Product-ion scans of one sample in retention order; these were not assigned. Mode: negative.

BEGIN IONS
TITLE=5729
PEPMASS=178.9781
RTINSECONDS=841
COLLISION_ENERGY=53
84.9912 100
91.9893 7
112.0335 6
156.0854 6
161.7944 5
END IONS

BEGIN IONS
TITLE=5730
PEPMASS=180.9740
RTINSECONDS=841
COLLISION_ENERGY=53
68.9957 24
83.0257 100
92.9210 97
109.0113 30
112.9870 31
END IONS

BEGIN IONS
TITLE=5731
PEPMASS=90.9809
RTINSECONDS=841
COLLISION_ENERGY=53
52.6614 77
55.4568 99
55.8613 71
56.5282 82
58.9699 97
71.9334 81
75.5073 84
84.5079 100
END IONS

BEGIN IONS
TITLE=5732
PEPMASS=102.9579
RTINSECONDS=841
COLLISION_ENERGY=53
59.0138 100
61.9885 66
66.4186 36
91.1569 42
91.9930 59
END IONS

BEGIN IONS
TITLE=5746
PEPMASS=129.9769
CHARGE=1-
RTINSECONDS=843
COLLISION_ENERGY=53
61.9883 100
91.9885 3
91.9935 4
END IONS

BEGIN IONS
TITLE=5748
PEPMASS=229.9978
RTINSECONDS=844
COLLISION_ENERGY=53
61.9884 6
68.9958 100
69.9992 36
91.9900 4
99.9272 4
112.9869 20
113.9903 14
END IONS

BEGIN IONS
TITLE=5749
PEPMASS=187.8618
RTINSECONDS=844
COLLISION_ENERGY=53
61.9883 100
71.9873 6
141.8695 54
145.8371 8
148.0145 6
159.8803 37
END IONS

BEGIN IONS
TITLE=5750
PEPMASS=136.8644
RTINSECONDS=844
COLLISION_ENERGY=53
91.9886 10
91.9937 8
93.0355 25
136.8638 100
END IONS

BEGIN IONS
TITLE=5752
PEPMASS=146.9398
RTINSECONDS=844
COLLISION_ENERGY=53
61.9883 100
END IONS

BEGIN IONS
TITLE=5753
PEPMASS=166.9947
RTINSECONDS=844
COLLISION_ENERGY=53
53.4404 13
68.9958 100
102.7184 15
132.6319 19
155.3667 19
END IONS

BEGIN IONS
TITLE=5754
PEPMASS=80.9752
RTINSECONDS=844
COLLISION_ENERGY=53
51.6314 79
55.4993 73
62.6109 100
END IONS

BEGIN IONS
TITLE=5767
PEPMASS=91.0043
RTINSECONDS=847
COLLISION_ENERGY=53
50.0506 72
54.8770 100
61.0343 95
64.0982 85
68.2252 100
END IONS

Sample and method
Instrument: Thermo Q Exactive Orbitrap
Run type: blank
Title: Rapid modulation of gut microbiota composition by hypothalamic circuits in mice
